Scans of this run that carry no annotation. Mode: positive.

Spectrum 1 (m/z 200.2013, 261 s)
peak_mz	Abund
183.170	14
200.204	100

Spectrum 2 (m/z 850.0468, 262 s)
peak_mz	Abund
225.933	5
245.948	5
247.935	5
248.915	8
306.952	5
329.982	6
368.974	5
432.927	6
471.849	5
543.955	6
563.959	6
655.958	6
655.998	10
675.977	11
765.947	5
808.001	100
809.010	25
850.045	63

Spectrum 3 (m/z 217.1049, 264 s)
peak_mz	Abund
177.090	14
217.104	100

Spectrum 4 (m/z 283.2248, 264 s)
peak_mz	Abund
112.967	21
140.117	17
171.140	17
173.084	12
183.137	21
203.059	14
222.184	24
222.229	15
223.208	15
233.067	23
243.232	19
247.248	20
260.005	14
261.259	22
267.155	16
281.127	9
283.224	100

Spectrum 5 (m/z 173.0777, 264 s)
peak_mz	Abund
148.972	6
151.941	8
155.073	10
173.080	100

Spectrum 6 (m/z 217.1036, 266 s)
peak_mz	Abund
130.980	11
174.990	7
187.067	18
193.901	4
194.003	15
201.112	12
202.154	15
215.125	14
217.104	100

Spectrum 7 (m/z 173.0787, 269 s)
peak_mz	Abund
133.931	10
150.004	4
173.079	100

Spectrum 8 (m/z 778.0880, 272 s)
peak_mz	Abund
171.013	17
173.076	15
282.954	16
293.031	16
295.205	23
309.125	17
335.944	13
390.937	14
409.943	15
449.961	15
455.984	17
499.063	22
511.188	17
521.185	12
622.200	15
693.990	100
694.992	23
736.031	16

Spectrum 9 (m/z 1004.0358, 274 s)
peak_mz	Abund
175.980	15
238.147	15
363.135	9
389.957	12
615.031	15
819.080	10
853.343	14
868.621	12
925.957	18
943.995	100
944.022	77
944.731	9
945.007	25
945.990	6
952.881	8
959.121	5
966.881	8

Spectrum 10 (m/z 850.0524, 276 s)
peak_mz	Abund
83.045	6
149.945	5
228.910	5
237.973	5
312.946	6
389.150	5
411.948	8
431.954	6
451.959	10
543.964	9
563.980	5
583.983	5
675.988	19
773.033	4
808.000	100
809.002	27
810.046	6
850.049	78

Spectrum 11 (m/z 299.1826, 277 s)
peak_mz	Abund
111.114	6
145.112	13
165.170	16
239.236	28
257.245	14
299.181	100

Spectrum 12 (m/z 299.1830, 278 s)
peak_mz	Abund
105.068	14
111.115	12
131.103	6
163.094	9
220.923	14
239.240	17
257.252	32
258.242	16
258.259	12
261.026	13
262.927	20
265.135	12
275.121	19
275.258	9
297.199	21
297.233	16
299.184	100

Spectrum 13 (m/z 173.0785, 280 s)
peak_mz	Abund
172.037	11
172.166	8
172.959	25
173.077	100

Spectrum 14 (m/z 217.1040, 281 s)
peak_mz	Abund
142.999	11
151.938	8
169.980	8
176.930	7
192.958	6
217.108	100

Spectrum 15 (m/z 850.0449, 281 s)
peak_mz	Abund
199.979	7
225.039	6
227.930	6
248.914	8
299.932	6
300.975	6
309.969	11
324.922	6
339.935	6
348.964	6
388.983	5
451.950	6
563.973	6
583.966	6
675.992	27
807.999	100
809.011	27
850.043	31

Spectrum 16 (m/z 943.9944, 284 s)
peak_mz	Abund
237.949	3
247.092	3
267.002	8
331.211	5
418.973	3
528.853	5
565.147	9
603.788	4
699.128	4
706.174	6
708.090	4
727.009	3
758.108	4
791.036	2
841.986	3
909.020	4
921.695	5
944.003	100

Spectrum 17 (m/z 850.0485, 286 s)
peak_mz	Abund
175.994	11
185.944	5
227.933	5
251.954	6
297.938	6
318.970	6
319.928	11
359.934	9
451.949	9
563.965	6
655.951	7
666.771	5
675.974	19
808.001	100
809.005	20
809.049	5
809.987	10
850.053	51

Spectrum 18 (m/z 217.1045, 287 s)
peak_mz	Abund
130.969	11
174.954	15
217.103	100

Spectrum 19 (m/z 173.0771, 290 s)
peak_mz	Abund
137.137	16
173.080	100

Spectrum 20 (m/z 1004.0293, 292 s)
peak_mz	Abund
80.946	7
201.013	6
251.121	10
379.767	11
441.188	5
528.501	12
580.989	7
590.059	6
595.024	9
598.025	10
668.146	6
670.385	7
694.363	9
770.962	5
845.953	10
895.063	5
944.000	100
945.006	26

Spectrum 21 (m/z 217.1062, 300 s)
peak_mz	Abund
181.090	8
189.011	11
217.108	100

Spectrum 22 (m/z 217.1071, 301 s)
peak_mz	Abund
93.065	20
172.929	10
213.975	17
217.104	100

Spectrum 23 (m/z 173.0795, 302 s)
peak_mz	Abund
127.108	15
148.974	8
173.078	100

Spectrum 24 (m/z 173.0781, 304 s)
peak_mz	Abund
149.944	37
167.954	15
173.081	100

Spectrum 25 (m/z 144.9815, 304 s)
peak_mz	Abund
121.965	51
123.963	7
144.981	100

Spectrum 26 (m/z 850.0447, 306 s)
peak_mz	Abund
154.997	3
164.955	4
173.007	4
238.954	4
258.965	4
319.941	4
369.957	4
431.948	4
493.973	3
543.965	4
563.984	4
675.975	20
676.948	4
740.961	4
808.000	100
809.004	22
809.998	6
850.043	52

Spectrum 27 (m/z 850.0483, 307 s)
peak_mz	Abund
187.973	5
227.931	7
229.921	5
245.935	7
250.915	4
255.977	5
257.942	5
276.962	6
299.932	4
412.994	5
429.964	6
542.034	5
675.975	11
676.983	4
808.000	100
809.001	21
810.013	5
850.047	48

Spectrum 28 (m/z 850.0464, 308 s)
peak_mz	Abund
227.946	4
235.054	4
247.938	5
271.939	6
299.927	5
339.940	5
348.965	4
371.977	6
431.947	7
453.939	4
563.957	4
599.800	4
655.972	4
675.978	9
808.010	100
809.009	22
810.026	5
850.049	31

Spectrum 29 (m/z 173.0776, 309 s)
peak_mz	Abund
131.928	10
167.950	6
173.077	100

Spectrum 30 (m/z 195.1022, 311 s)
peak_mz	Abund
147.976	5
167.066	84
195.104	100

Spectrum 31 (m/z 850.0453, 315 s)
peak_mz	Abund
236.963	3
245.937	4
250.910	4
313.195	4
359.940	3
432.205	3
437.193	100
438.196	31
439.198	8
451.961	3
454.753	3
563.964	9
675.982	12
676.976	6
695.972	3
807.998	45
808.994	12
850.043	22

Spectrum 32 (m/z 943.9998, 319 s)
peak_mz	Abund
186.128	12
189.014	13
195.073	12
248.111	8
338.002	11
385.699	6
443.064	12
457.877	12
565.768	5
841.099	3
902.015	8
930.051	4
943.990	100

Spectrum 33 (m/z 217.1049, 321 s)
peak_mz	Abund
171.103	22
193.012	15
217.105	100

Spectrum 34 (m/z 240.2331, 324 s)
peak_mz	Abund
109.100	6
141.085	6
149.130	5
174.986	6
183.175	2
200.203	8
220.986	7
223.198	8
240.236	100

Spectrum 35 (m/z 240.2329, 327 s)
peak_mz	Abund
109.099	55
153.094	45
163.073	43
163.142	53
179.179	44
200.976	64
205.201	100

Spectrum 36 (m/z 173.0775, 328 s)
peak_mz	Abund
151.936	12
173.077	100

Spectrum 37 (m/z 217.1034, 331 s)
peak_mz	Abund
133.928	5
217.106	100

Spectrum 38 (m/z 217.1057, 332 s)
peak_mz	Abund
107.085	8
171.145	11
177.013	5
217.103	100

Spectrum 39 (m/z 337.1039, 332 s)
peak_mz	Abund
156.983	20
164.929	16
245.098	18
249.110	17
335.221	19
337.101	100

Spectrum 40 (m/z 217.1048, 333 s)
peak_mz	Abund
99.043	19
151.934	24
181.156	11
198.183	14
200.982	15
213.977	20
217.103	100

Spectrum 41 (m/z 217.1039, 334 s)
peak_mz	Abund
215.092	12
217.105	100

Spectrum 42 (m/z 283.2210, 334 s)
peak_mz	Abund
148.932	39
177.169	89
240.233	61
242.242	31
243.232	45
265.248	100
267.233	44

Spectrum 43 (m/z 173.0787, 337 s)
peak_mz	Abund
132.105	11
173.078	100

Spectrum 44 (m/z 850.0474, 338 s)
peak_mz	Abund
175.984	5
227.001	5
238.959	5
299.921	12
317.944	6
338.907	4
338.942	6
359.950	5
430.949	4
449.941	5
451.967	8
471.977	4
544.978	5
561.962	4
675.974	18
808.008	100
808.999	26
850.052	45

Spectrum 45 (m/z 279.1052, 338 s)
peak_mz	Abund
149.022	100
173.038	36
174.047	19
177.124	13
188.022	7
191.087	15
201.084	15
220.943	11
230.044	4
233.124	15
240.232	10
243.166	15
277.134	13

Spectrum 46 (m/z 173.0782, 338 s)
peak_mz	Abund
149.931	9
151.986	21
173.079	100

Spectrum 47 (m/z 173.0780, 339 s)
peak_mz	Abund
100.970	12
112.088	10
131.929	11
154.996	11
173.075	100

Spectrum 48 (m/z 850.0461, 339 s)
peak_mz	Abund
175.982	7
227.925	4
236.961	6
237.967	7
248.916	5
299.929	7
300.927	5
338.930	5
431.942	7
432.080	6
481.000	7
543.953	6
592.056	5
675.986	17
781.618	4
807.999	100
808.999	16
810.000	10

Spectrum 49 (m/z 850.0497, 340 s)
peak_mz	Abund
210.922	5
227.925	8
228.908	6
245.938	6
292.973	5
299.931	12
319.928	9
328.974	7
347.990	5
429.941	5
564.892	7
586.945	5
592.024	5
655.967	6
675.968	15
676.987	6
808.005	100
809.003	7

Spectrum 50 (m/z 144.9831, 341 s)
peak_mz	Abund
103.956	29
121.967	82
131.965	18
144.985	100

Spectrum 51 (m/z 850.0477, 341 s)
peak_mz	Abund
225.015	4
227.930	4
245.938	4
267.997	5
289.944	4
317.931	6
319.930	5
328.979	4
439.988	5
451.956	12
605.005	4
610.002	5
675.998	12
676.976	11
699.913	4
808.001	100
808.999	19
850.053	37

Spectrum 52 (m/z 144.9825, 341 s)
peak_mz	Abund
98.987	15
99.081	21
103.958	9
121.966	64
144.981	100

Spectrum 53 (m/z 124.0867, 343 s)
peak_mz	Abund
123.966	16
124.041	27
124.086	100

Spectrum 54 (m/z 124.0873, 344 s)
peak_mz	Abund
123.965	37
124.089	100
124.434	3

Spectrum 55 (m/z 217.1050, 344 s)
peak_mz	Abund
89.062	17
174.106	23
200.197	13
217.108	100

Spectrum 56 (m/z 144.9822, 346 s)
peak_mz	Abund
105.952	12
121.965	49
122.145	2
131.966	11
132.969	7
144.981	100

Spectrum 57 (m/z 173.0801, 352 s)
peak_mz	Abund
90.903	13
146.109	5
148.938	19
173.078	100

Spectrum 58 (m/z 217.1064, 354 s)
peak_mz	Abund
193.805	4
199.169	11
217.103	100

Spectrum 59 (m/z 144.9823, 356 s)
peak_mz	Abund
102.053	12
103.956	26
113.029	23
121.966	47
122.972	33
131.963	19
144.981	100

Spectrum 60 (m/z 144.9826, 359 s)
peak_mz	Abund
121.965	70
123.911	6
131.961	14
144.980	100

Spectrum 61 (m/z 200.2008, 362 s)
peak_mz	Abund
118.941	11
123.071	4
181.055	6
183.101	13
194.960	15
200.198	100

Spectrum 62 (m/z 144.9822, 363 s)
peak_mz	Abund
104.333	2
121.967	33
128.043	11
144.981	100

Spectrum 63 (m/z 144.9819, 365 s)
peak_mz	Abund
121.966	74
131.961	5
144.981	100

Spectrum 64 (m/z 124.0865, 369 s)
peak_mz	Abund
107.070	13
124.088	100

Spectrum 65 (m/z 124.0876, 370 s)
peak_mz	Abund
123.087	16
123.965	11
124.088	100

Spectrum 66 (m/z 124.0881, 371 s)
peak_mz	Abund
124.089	100

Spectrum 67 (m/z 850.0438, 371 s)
peak_mz	Abund
212.202	5
232.933	6
243.938	5
248.917	5
268.933	5
319.920	7
339.934	11
359.940	5
409.941	5
451.959	8
543.968	5
581.988	7
675.981	16
768.977	5
808.005	100
808.087	7
809.006	15
850.042	62

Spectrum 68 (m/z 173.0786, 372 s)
peak_mz	Abund
103.074	19
137.052	19
173.081	100

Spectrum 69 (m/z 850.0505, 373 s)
peak_mz	Abund
164.934	6
164.961	4
166.027	4
227.930	4
232.917	4
276.977	6
319.929	3
348.974	3
410.002	3
436.884	5
543.952	6
544.964	7
552.019	3
563.963	4
675.978	9
808.001	100
809.003	12
850.054	46

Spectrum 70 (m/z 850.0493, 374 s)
peak_mz	Abund
236.965	5
245.942	5
248.909	6
257.949	5
272.925	5
317.198	6
319.936	6
348.984	8
409.977	5
563.959	8
631.343	5
635.870	5
675.984	13
677.970	6
694.023	5
807.997	100
808.997	20
850.049	50

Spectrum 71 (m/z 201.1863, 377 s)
peak_mz	Abund
89.059	9
95.083	3
117.090	13
164.928	23
177.048	5
178.975	14
191.165	6
201.189	100

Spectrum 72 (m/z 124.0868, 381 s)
peak_mz	Abund
83.058	5
124.087	100

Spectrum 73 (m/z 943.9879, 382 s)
peak_mz	Abund
309.021	4
377.933	5
483.253	5
744.019	3
754.974	6
862.459	4
943.994	100

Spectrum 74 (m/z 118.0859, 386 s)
peak_mz	Abund
102.568	5
107.945	11
118.085	100

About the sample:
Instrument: maXis
Run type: blank
Project: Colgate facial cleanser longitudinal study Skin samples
